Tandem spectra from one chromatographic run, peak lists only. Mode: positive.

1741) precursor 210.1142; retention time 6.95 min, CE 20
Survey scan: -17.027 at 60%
101.040:100

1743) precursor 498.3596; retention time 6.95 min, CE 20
86.097:3 104.107:70 105.111:4 184.073:100 185.076:6 313.274:2 478.330:6 496.341:83

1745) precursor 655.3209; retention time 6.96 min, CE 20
113.035:54 313.277:29 393.240:100

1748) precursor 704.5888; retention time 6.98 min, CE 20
184.073:100 185.078:6 496.341:4 682.425:4 701.554:3 702.558:6 704.579:16

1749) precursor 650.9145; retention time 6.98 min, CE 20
393.242:100 641.897:63

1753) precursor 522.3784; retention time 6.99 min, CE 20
86.097:3 104.107:79 105.111:3 184.073:100 185.076:5 258.109:3 504.346:2 506.361:5 520.341:10

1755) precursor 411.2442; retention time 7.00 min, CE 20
155.009:100 313.276:98

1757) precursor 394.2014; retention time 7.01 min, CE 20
120.081:56 155.011:100 235.107:35

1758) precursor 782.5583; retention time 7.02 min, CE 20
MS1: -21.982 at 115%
184.073:100 782.570:76

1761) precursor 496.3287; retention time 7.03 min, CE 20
86.097:3 104.107:69 105.111:4 184.073:100 185.077:5 258.110:2 478.331:5

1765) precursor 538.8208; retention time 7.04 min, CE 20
104.108:100 184.073:95 518.325:51 536.385:45

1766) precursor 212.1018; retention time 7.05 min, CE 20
212.094:100

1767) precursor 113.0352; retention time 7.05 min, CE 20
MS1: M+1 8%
70.030:76 113.036:100

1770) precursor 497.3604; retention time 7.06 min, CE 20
86.097:4 104.107:72 105.111:4 184.073:100 185.077:6 478.332:6

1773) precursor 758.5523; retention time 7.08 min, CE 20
184.073:100 518.321:15

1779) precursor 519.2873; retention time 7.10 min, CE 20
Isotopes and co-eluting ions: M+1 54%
86.097:4 104.107:95 173.021:3 184.073:100 185.078:4 258.110:3 287.238:4 361.274:4 459.249:4 504.344:8

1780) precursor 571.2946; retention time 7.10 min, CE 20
137.046:100

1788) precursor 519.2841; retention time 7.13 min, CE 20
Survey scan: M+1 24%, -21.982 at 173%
86.097:4 104.108:100 173.021:4 184.073:93 185.077:5 287.238:5 361.273:7 459.248:4 502.331:3 504.346:8

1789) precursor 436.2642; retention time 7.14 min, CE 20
155.010:71 263.239:81 337.277:100 339.291:75

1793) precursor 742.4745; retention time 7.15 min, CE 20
496.344:100

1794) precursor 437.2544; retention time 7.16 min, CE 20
98.985:95 337.276:100

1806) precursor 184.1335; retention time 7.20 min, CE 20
184.133:100

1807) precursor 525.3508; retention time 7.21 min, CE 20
86.096:4 104.107:94 105.110:6 184.073:100 185.076:8 258.111:3 506.359:8 507.363:3 522.356:6 523.360:13

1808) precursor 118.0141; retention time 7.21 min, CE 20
118.087:100

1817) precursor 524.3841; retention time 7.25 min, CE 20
86.097:4 104.107:91 105.111:4 184.073:100 185.077:6 258.109:2 506.361:7 507.367:2 522.357:43

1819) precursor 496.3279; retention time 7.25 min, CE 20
86.097:4 104.107:78 105.111:4 155.010:3 184.073:100 185.076:5 258.110:2 313.274:2 478.330:6

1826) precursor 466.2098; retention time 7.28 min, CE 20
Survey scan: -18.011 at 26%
104.107:100 184.074:94 207.091:55 235.098:82 352.178:27 391.223:30 448.202:29

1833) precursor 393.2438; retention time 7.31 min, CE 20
155.010:100

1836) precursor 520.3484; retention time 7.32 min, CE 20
86.097:5 104.107:92 105.111:2 184.073:100 185.076:3 258.110:2 459.248:2 504.346:5 506.363:5

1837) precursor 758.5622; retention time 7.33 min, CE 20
184.074:70 758.571:100

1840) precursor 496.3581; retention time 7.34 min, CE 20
86.097:4 104.107:76 105.111:3 184.073:100 185.076:6 478.331:7

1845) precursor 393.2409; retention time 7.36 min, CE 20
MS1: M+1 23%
155.011:100

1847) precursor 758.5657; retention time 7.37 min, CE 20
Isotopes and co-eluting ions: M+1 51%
184.074:100 758.574:82

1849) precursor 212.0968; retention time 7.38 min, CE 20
153.040:100 212.096:71

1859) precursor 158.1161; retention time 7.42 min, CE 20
158.117:100

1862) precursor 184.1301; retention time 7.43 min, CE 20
184.133:100

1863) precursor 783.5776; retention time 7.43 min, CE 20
184.073:100 783.576:35

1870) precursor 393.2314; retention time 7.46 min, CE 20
155.010:100

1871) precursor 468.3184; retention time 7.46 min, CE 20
104.108:96 155.010:26 184.073:100 207.091:47 235.098:77 313.276:40 352.176:21 393.242:38 448.204:30

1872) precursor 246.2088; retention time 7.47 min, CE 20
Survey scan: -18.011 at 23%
88.076:16 118.066:27 144.081:23 146.060:75 188.071:100 189.075:18 246.207:53

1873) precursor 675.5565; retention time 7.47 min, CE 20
184.073:100

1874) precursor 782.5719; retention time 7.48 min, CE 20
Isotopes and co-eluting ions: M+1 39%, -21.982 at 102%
184.073:100 782.571:73

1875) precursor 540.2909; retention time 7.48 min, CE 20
104.107:54 155.010:39 184.073:51 313.276:70 393.240:100 538.384:42

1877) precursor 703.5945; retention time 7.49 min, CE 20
184.073:100 185.077:6 701.559:12

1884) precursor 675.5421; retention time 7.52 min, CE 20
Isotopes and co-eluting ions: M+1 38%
184.073:100 675.540:52

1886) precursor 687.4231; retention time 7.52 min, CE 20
184.073:100

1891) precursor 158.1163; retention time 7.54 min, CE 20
158.118:100

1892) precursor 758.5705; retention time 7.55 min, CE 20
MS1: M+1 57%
184.073:93 758.569:100

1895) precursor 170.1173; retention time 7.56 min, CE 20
170.117:100

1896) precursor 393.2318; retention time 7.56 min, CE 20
155.010:100

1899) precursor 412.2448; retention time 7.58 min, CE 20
155.012:100 313.276:60 393.240:49

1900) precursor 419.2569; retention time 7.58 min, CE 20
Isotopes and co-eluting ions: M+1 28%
155.011:100

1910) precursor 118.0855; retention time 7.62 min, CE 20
118.086:100

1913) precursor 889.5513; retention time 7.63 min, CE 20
496.343:100 872.529:88

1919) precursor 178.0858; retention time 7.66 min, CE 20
178.085:100

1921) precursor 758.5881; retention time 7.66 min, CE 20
184.073:100 185.076:8

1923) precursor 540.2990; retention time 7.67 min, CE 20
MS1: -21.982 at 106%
104.108:32 155.009:58 184.073:31 313.274:80 393.240:100 394.243:31 538.388:20 538.423:19

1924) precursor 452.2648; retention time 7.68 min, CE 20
98.985:24 155.011:62 173.021:25 263.237:39 337.275:100 338.278:24 339.291:49 417.242:57 418.246:18 419.257:43

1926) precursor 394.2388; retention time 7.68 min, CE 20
155.011:100

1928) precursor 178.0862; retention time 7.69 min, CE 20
178.086:100

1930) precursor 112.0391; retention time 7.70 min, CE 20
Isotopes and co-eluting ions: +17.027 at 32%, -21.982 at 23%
95.037:76 112.039:100

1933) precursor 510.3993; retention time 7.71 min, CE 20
86.096:4 104.108:100 105.111:5 184.073:34 185.078:4 508.376:56 510.392:38

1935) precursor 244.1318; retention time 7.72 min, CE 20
188.070:100

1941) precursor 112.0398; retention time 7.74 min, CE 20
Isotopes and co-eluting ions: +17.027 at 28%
95.037:100 112.040:96

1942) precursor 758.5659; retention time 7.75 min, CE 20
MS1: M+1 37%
184.073:94 758.569:100

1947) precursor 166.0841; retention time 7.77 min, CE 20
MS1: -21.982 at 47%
120.081:100

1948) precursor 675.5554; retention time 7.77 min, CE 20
184.073:100 185.076:9

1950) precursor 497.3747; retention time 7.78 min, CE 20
86.097:5 104.108:78 105.111:4 184.074:100 185.077:6 258.111:2 313.276:2 478.332:7 479.335:2

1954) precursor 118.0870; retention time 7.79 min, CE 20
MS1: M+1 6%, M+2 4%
118.087:100

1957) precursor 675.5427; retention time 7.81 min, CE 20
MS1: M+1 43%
184.073:100 675.542:38

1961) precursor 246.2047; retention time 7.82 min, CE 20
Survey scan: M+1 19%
246.207:100

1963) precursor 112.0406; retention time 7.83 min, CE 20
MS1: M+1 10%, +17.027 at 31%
95.037:89 112.040:100

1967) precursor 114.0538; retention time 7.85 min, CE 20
112.039:100

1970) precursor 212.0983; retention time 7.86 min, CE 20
212.095:100

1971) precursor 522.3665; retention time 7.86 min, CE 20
86.097:4 104.108:86 105.111:4 184.073:100 185.076:4 506.363:8 507.370:2 520.341:9

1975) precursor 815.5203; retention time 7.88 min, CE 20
184.071:100 812.609:95

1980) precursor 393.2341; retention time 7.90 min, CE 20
155.010:100

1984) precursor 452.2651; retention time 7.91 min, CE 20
98.984:21 155.010:68 173.021:16 263.236:31 337.273:100 338.278:24 339.289:55 417.241:47 418.245:16 419.255:46

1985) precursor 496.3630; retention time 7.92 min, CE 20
86.097:5 104.107:87 105.111:4 184.073:100 185.077:5 258.110:2 478.331:8 479.334:2

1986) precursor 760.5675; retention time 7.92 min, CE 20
184.073:100 328.140:8 758.568:96

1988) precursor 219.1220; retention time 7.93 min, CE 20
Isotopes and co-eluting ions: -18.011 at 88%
119.086:100

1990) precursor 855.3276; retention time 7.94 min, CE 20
204.087:35 402.187:100 855.331:21

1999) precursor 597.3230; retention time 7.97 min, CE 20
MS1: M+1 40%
155.012:43 187.071:53 313.273:53 393.240:100 394.241:27 597.323:24

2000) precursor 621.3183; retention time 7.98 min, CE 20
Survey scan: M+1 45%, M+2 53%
155.010:74 187.072:100 263.237:59 337.275:100 339.291:56 417.241:93 418.244:43 419.256:79

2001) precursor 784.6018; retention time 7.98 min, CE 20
184.073:100 782.565:54

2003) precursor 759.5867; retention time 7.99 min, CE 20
184.073:100 759.576:50

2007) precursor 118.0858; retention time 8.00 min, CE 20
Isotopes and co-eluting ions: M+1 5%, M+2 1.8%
118.087:100

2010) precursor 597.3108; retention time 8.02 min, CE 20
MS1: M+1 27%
155.011:29 187.072:59 313.274:52 393.239:100 394.242:25 597.319:21

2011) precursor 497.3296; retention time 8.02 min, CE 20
86.096:5 104.107:87 105.111:5 184.073:100 185.077:6 258.110:2 313.274:2 478.330:7 479.334:2

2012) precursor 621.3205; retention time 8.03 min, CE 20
155.010:70 187.070:100 263.235:68 337.274:79 339.289:38 417.239:76 418.242:36 419.256:59 621.318:27

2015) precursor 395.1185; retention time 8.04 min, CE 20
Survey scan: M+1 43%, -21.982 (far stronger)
155.010:68 209.054:100

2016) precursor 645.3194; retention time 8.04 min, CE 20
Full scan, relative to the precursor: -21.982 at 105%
184.073:100 187.071:100 457.234:90

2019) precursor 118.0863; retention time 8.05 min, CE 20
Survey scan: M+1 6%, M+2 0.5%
102.056:1 118.087:100

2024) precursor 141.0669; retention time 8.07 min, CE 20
84.081:100 98.097:70

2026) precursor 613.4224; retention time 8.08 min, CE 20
496.343:100 497.341:39 613.424:54

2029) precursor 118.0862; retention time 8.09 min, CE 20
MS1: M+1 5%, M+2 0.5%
118.087:100

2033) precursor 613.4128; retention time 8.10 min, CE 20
496.340:100 497.345:21 613.420:38

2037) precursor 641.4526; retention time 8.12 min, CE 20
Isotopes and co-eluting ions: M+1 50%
522.358:25 524.374:100 525.377:31 641.448:37

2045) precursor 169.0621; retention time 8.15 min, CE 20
99.055:100

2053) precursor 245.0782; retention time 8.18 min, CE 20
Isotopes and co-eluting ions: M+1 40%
76.040:30 84.045:100 125.034:50 155.044:34 187.071:63 209.055:31

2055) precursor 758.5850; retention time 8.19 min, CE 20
184.073:100

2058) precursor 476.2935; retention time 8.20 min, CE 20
98.985:59 155.010:52 173.021:53 287.235:100 361.274:85 363.292:71 441.241:55

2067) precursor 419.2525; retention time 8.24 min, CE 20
155.010:100

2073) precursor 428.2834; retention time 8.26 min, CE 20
95.086:10 98.984:13 155.010:62 239.236:20 245.076:15 311.257:11 313.274:100 314.277:25 393.241:86 394.242:24

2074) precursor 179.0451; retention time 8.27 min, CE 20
119.089:100

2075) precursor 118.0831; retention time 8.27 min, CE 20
118.086:100

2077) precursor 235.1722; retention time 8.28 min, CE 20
118.086:100 119.090:5

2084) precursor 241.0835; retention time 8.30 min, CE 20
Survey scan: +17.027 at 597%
84.044:100

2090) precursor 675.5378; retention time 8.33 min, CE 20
184.073:100 675.542:68

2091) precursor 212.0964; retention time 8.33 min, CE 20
212.096:100

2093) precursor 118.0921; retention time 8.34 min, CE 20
72.081:100

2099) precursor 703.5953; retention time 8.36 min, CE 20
184.073:100 185.078:6 701.561:11

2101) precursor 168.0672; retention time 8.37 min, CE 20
120.081:100 168.070:65

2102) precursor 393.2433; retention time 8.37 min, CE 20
155.010:100

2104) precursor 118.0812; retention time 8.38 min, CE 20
72.081:100

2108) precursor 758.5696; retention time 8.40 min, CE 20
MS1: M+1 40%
184.073:97 758.570:100

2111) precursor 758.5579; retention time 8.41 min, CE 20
184.072:100

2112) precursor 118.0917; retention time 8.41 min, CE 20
72.081:100

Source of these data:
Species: Homo sapiens
Mass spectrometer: Bruker Impact II QqTOF
Preparation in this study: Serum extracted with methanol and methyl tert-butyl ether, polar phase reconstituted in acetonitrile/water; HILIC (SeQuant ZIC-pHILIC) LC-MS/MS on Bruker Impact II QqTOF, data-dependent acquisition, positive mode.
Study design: Serum metabolomics of adults with NAFLD-related cirrhosis, grouped as compensated or decompensated at baseline. The study asks whether serum metabolic signatures support gut microbial signatures of hepatic decompensation.
Clinical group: compensated NAFLD-related cirrhosis
Method: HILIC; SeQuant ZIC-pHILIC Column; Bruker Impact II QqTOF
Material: serum
Sample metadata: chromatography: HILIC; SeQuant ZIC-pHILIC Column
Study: Cirrhosis-related metabolomics study
